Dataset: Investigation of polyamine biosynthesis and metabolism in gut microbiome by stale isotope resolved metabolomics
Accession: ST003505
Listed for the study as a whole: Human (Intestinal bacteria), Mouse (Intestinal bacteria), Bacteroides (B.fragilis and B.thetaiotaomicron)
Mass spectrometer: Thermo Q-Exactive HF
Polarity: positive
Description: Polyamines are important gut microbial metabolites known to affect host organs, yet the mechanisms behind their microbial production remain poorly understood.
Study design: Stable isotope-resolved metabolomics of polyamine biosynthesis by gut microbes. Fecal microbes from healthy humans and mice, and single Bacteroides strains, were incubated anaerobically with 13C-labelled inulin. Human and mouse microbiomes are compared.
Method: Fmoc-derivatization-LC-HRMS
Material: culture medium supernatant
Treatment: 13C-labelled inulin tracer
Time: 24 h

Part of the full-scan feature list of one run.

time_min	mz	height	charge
2.19	87.081	8.4e5	-
2.20	130.966	5.6e5	-
2.20	149.045	6.7e5	-
2.21	129.127	8.1e5	-
2.21	109.101	5.8e5	-
2.21	143.107	5.6e5	-
2.21	91.039	1.8e6	-
2.21	102.092	1.0e6	-
2.21	189.102	4.8e5	-
2.22	101.096	1.6e6	-
2.23	121.101	9.1e5	-
2.24	120.024	9.8e5	-
2.24	91.039	1.9e6	-
2.24	130.123	5.2e5	-
2.26	120.024	7.8e5	-
2.26	149.045	6.3e5	-
2.26	156.085	6.1e5	-
2.27	109.101	4.9e5	-
2.28	101.096	1.5e6	-
2.28	135.117	1.4e6	-
2.28	102.092	1.2e6	-
2.28	129.127	9.4e5	-
2.28	106.992	5.7e5	-
2.28	130.123	4.9e5	-
2.29	79.055	2.0e6	-
2.29	91.039	1.8e6	-
2.29	97.102	6.4e5	1
2.30	87.045	6.0e5	-
2.31	120.024	9.1e5	-
2.31	130.123	4.9e5	-
2.31	149.045	6.0e5	-
2.32	102.092	1.2e6	-
2.32	130.966	6.0e5	-
2.32	121.101	7.7e5	-
2.34	101.096	1.6e6	-
2.35	128.951	1.0e6	-
2.36	202.126	1.9e6	1
2.36	259.107	1.2e6	1
2.36	141.102	7.2e5	1
2.37	197.092	5.7e5	1
2.37	173.128	5.4e5	-
2.37	223.105	4.9e5	-
2.39	91.039	1.9e6	-
2.39	169.097	1.8e6	1
2.39	153.102	7.2e5	-
2.40	129.127	8.2e5	-
2.41	276.134	8.7e5	1
2.43	79.055	2.0e6	-
2.43	102.092	1.7e6	-
2.43	101.096	1.6e6	-
2.43	136.021	1.8e6	-
2.43	130.123	4.8e5	-
2.45	203.166	7.0e5	-
2.45	298.116	7.0e5	-
2.45	130.966	5.4e5	-
2.47	101.096	1.6e6	-
2.48	136.021	1.8e6	-
2.48	205.173	5.0e5	-
2.48	284.100	4.8e5	-
2.49	261.136	8.1e5	-
2.49	120.039	6.2e5	-
2.49	91.039	1.9e6	-
2.49	101.096	1.6e6	-
2.49	262.120	1.2e6	-
2.49	121.101	9.3e5	-
2.49	143.143	8.7e5	-
2.49	149.045	7.1e5	-
2.50	296.131	1.4e6	1
2.50	306.181	6.3e5	-
2.51	248.982	1.0e6	-
2.51	299.079	1.0e6	1
2.51	136.076	7.0e5	-
2.52	521.239	2.8e6	1
2.52	293.190	1.3e6	-
2.52	87.045	8.8e5	-
2.52	118.032	7.4e5	-
2.52	83.086	7.8e5	-
2.53	159.065	1.1e6	-
2.53	251.123	8.8e5	1
2.53	543.221	1.5e6	1
2.54	79.055	1.8e6	-
2.54	120.039	1.6e6	-
2.55	228.047	1.5e6	1
2.55	108.053	1.1e6	-
2.56	137.132	1.0e6	-
2.56	206.066	9.6e5	1
2.56	149.045	6.4e5	-
2.56	328.232	6.1e5	-
2.56	198.052	5.6e5	-
2.57	116.053	1.9e6	1
2.57	136.021	1.8e6	-
2.57	135.117	1.3e6	-
2.57	91.039	1.9e6	-
2.58	118.032	1.5e6	-
2.58	129.127	9.4e5	-
2.59	120.039	2.1e6	-
2.59	152.034	5.0e5	-
2.59	83.086	8.1e5	-
2.60	81.070	2.2e6	-
2.60	283.175	1.5e6	-
2.60	300.201	9.8e5	-
2.60	149.045	6.4e5	-
2.60	120.024	7.6e5	-
2.61	79.055	2.0e6	-
2.61	91.039	1.9e6	-
2.63	120.039	1.5e6	-
2.64	115.095	5.4e5	-
2.65	101.096	1.5e6	-
2.66	91.039	1.8e6	-
2.66	102.128	1.2e6	-
2.66	120.024	9.3e5	-
2.67	296.188	1.4e6	-
2.67	224.062	7.8e5	-
2.67	149.045	6.3e5	-
2.67	130.966	5.2e5	-
2.68	128.951	1.0e6	-
2.69	135.117	1.3e6	-
2.69	121.101	9.5e5	-
2.69	83.086	8.1e5	-
2.69	136.021	1.8e6	-
2.71	79.055	1.9e6	-
2.71	121.101	8.4e5	-
2.72	80.050	1.1e6	-
2.73	120.024	8.1e5	-
2.73	190.050	7.4e5	-
2.73	91.039	1.8e6	-
2.76	149.045	7.0e5	-
2.77	101.096	1.6e6	-
2.77	108.053	1.0e6	1
2.77	129.127	9.7e5	-
2.77	197.117	5.1e5	-
2.78	201.102	1.1e6	-
2.78	543.221	1.0e6	-
2.79	79.055	1.9e6	-
2.79	136.076	8.4e5	-
2.79	262.120	1.0e6	-
2.80	115.112	1.1e6	-
2.81	130.008	9.4e5	-
2.81	81.070	2.5e6	1
2.81	85.065	1.0e6	-
2.83	100.076	1.1e6	-
2.83	121.101	9.2e5	-
2.83	337.126	9.1e5	-
2.83	87.081	8.8e5	-
2.84	136.021	1.8e6	-
2.84	198.125	8.9e5	-
2.84	88.076	4.8e5	-
2.85	91.039	2.0e6	-
2.85	135.117	1.3e6	-
2.85	169.133	1.1e6	1
2.85	149.045	6.7e5	-
2.85	128.951	1.3e6	-
2.85	158.961	9.6e5	-
2.85	87.081	8.7e5	-
2.85	130.966	5.4e5	-
2.87	79.055	2.0e6	1
2.87	91.039	2.0e6	-
2.87	197.121	8.2e5	-
2.88	219.110	7.1e5	1
2.89	114.091	2.7e6	-
2.89	315.145	7.2e5	1
2.89	106.992	5.2e5	-
2.89	79.055	1.8e6	-
2.89	109.101	6.0e5	-
2.90	136.021	1.8e6	-
2.91	185.128	1.5e6	1
2.91	91.039	1.8e6	1
2.91	135.117	1.3e6	-
2.91	97.102	7.8e5	1
2.92	80.050	1.1e6	-
2.92	128.951	9.8e5	-
2.92	372.100	9.4e5	-
2.94	135.117	1.5e6	-
2.94	121.101	9.3e5	1
2.94	149.045	6.3e5	-
2.95	88.076	5.0e5	-
2.97	88.040	2.4e6	-
2.97	102.092	1.3e6	1
2.97	227.139	8.6e5	-
2.97	355.069	6.5e5	-
2.98	81.070	2.2e6	-
2.99	218.102	1.8e6	1
2.99	186.076	8.3e5	-
2.99	241.085	7.9e5	-
2.99	91.039	1.9e6	-
2.99	101.096	1.5e6	-
3.00	129.127	9.3e5	-
3.00	79.055	2.0e6	-
3.00	239.079	1.1e6	1
3.00	108.053	1.0e6	-
3.00	85.065	9.2e5	-
3.00	150.027	9.2e5	-
3.01	243.133	4.9e5	-
3.01	139.112	1.4e6	-
3.01	97.065	5.1e5	-
3.02	81.070	2.2e6	-
3.02	91.039	1.7e6	-
3.02	136.021	1.6e6	-
3.02	298.134	7.0e5	1
3.02	304.150	5.0e5	-
3.03	295.111	5.7e5	-
3.03	197.120	7.8e5	-
3.04	299.086	7.2e5	1
3.04	115.039	9.9e5	1
3.05	148.060	5.7e5	-
3.05	121.065	1.0e6	1
3.06	101.096	1.4e6	-
3.07	116.034	4.8e5	-
3.08	135.117	1.3e6	-
3.08	101.096	1.5e6	-
3.08	137.132	8.8e5	-
3.09	149.045	6.6e5	-
3.10	80.050	1.1e6	-
3.10	129.127	8.6e5	-
3.10	106.992	5.7e5	-
3.11	249.123	2.3e6	1
3.11	104.071	1.1e6	-
3.11	255.095	9.8e5	1
3.11	201.087	9.1e5	1
3.11	143.039	5.5e5	-
3.12	135.117	1.2e6	-
3.13	130.008	8.6e5	-
3.13	263.139	5.3e5	-
3.13	149.045	6.2e5	-
3.14	135.117	1.3e6	-
3.15	79.055	2.0e6	-
3.15	128.951	8.4e5	-
3.16	130.050	1.7e6	-
3.17	101.096	1.6e6	-
3.17	83.086	8.5e5	-
3.18	81.070	2.2e6	-
3.18	294.173	6.0e5	-
3.19	116.053	1.8e6	-
3.19	144.175	7.9e5	-
3.20	100.076	9.9e5	1
3.20	227.139	5.8e5	-
3.20	136.021	1.8e6	-
3.20	91.039	1.8e6	-
3.20	163.071	1.6e6	-
3.20	314.095	9.8e5	1
3.20	131.045	6.7e5	1
3.20	239.138	5.4e5	1
3.21	599.389	1.1e6	1
3.21	153.102	5.2e5	-
3.21	292.113	1.7e6	1
3.21	337.171	9.9e5	1
3.21	290.189	6.2e5	3
3.21	130.966	5.8e5	-
3.22	300.700	1.7e6	2
3.22	327.201	1.4e6	-
3.22	230.099	5.0e5	-
3.23	251.082	2.5e6	1
3.23	136.021	1.7e6	-
3.23	217.097	8.5e5	-
3.23	100.076	8.7e5	-
3.23	197.103	6.8e5	1
3.23	113.096	6.3e5	-
3.24	97.102	6.5e5	-
3.24	179.092	1.7e6	1
3.24	135.117	1.3e6	-
3.24	177.085	1.2e6	-
3.25	245.095	5.0e5	1
3.26	85.065	1.0e6	-
3.26	130.008	8.6e5	-
3.27	192.014	1.1e6	-
3.27	121.065	1.8e6	-
3.28	81.070	2.3e6	-
3.29	180.102	2.6e6	1
3.29	106.992	5.2e5	-
3.30	274.118	2.7e6	1
3.30	81.070	2.0e6	-
3.30	135.117	1.2e6	-
3.33	136.021	1.7e6	-
3.33	87.045	5.6e5	-
3.34	101.096	1.5e6	-
3.35	100.076	8.4e5	-
3.35	135.117	1.4e6	-
3.35	157.133	4.9e5	-
3.36	229.118	9.5e5	-
3.36	128.951	7.8e5	-
3.36	149.045	6.3e5	-
3.36	168.065	5.4e5	1
3.37	149.977	1.4e6	-
3.37	172.006	1.3e6	-
3.37	130.065	1.0e6	-
3.38	136.021	1.7e6	-
3.38	344.206	9.2e5	1
3.38	151.974	5.1e5	-
3.39	139.112	1.5e6	-
3.39	102.128	1.1e6	-
3.40	244.108	1.1e6	-
3.40	113.096	5.3e5	-
3.41	290.186	1.0e6	1
3.41	130.008	7.5e5	-
3.43	81.070	2.1e6	-
3.43	599.389	6.2e5	1
3.44	83.086	7.2e5	-
3.45	231.112	1.7e6	1
3.45	149.045	6.0e5	-
3.45	135.117	1.2e6	-
3.46	102.092	8.0e5	-
3.48	102.128	1.0e6	-
3.48	267.112	9.3e5	-
3.48	80.050	1.0e6	-
3.48	245.186	9.5e5	1
3.49	81.070	2.3e6	-
3.50	80.050	1.0e6	-
3.50	251.082	8.9e5	-
3.52	135.117	1.3e6	-
3.52	150.027	9.7e5	-
3.52	294.861	9.3e5	3
3.53	245.095	7.3e5	-
3.53	149.045	5.5e5	-
3.53	278.185	1.5e6	2
3.54	101.096	1.7e6	-
3.54	219.113	1.1e6	1
3.54	143.143	9.3e5	-
3.54	106.992	5.7e5	-
3.55	80.050	1.1e6	-
3.55	149.045	6.7e5	-
3.56	371.227	7.8e5	1
3.57	229.118	1.0e6	1
3.57	100.076	7.6e5	-
3.58	172.112	5.5e5	1
3.59	376.150	8.6e5	-
3.59	236.112	5.0e5	-
3.60	114.092	2.4e6	-
3.60	132.048	1.4e6	-
3.60	212.068	1.2e6	1
3.60	118.962	4.9e5	-
3.61	102.128	1.1e6	-
3.61	135.058	6.6e5	-
3.61	102.013	5.0e5	-
3.61	210.061	4.8e5	-
3.62	313.215	1.0e6	-
3.62	288.134	8.4e5	1
3.62	231.169	6.3e5	-
3.63	81.070	2.2e6	-
3.63	295.185	1.2e6	-
3.63	87.081	9.0e5	-
3.63	278.178	8.2e5	-
3.64	316.155	2.5e6	-
3.64	292.201	1.1e6	-
3.64	318.170	1.1e6	-
3.64	102.128	9.7e5	-
3.64	80.050	9.7e5	-
3.64	315.151	7.4e5	-
3.64	167.081	5.5e5	-
3.65	81.070	2.3e6	-
3.67	80.050	1.0e6	-
3.67	114.092	2.5e6	-
3.67	276.162	2.4e6	-
3.67	258.152	1.2e6	-
3.67	292.166	1.2e6	-
3.67	229.153	8.4e5	-
3.67	275.159	6.5e5	-
3.67	199.115	5.7e5	-
3.68	170.117	8.7e5	-
3.68	270.181	7.2e5	-
3.68	100.084	6.0e5	-
3.69	149.045	6.4e5	-
3.71	136.021	1.7e6	-
3.71	108.053	9.9e5	-
3.71	227.081	1.1e6	-
3.72	328.176	2.2e6	1
3.72	207.113	1.4e6	1
3.72	300.216	8.3e5	1
3.73	328.198	9.7e5	1
3.73	183.113	1.4e6	1
3.73	135.117	1.2e6	-
3.74	91.039	1.9e6	-
3.75	224.041	2.6e6	-
3.75	136.076	1.2e6	-
3.75	225.043	7.6e5	-
3.75	118.032	2.1e6	-
3.75	136.021	1.6e6	-
3.75	248.029	4.9e5	-
3.77	136.076	1.8e6	-
3.77	80.050	1.1e6	-
3.77	102.128	1.2e6	-
3.77	212.118	6.0e5	1
3.79	183.092	2.1e6	1
3.79	432.280	3.0e6	1
3.79	136.076	1.9e6	1
3.79	258.123	1.5e6	1
3.79	253.095	1.4e6	1
3.79	255.101	1.2e6	-
3.79	80.050	1.1e6	-
3.79	130.065	6.8e5	1
3.79	415.253	6.0e5	1
3.79	149.045	5.4e5	-
3.79	130.154	4.9e5	-
3.80	83.086	7.0e5	-
3.82	136.021	1.7e6	-
3.82	284.074	5.0e5	-
3.83	120.024	9.8e5	-
3.84	115.039	2.5e6	-
3.85	102.128	1.1e6	-
3.85	81.070	2.1e6	-
3.86	167.118	8.0e5	1
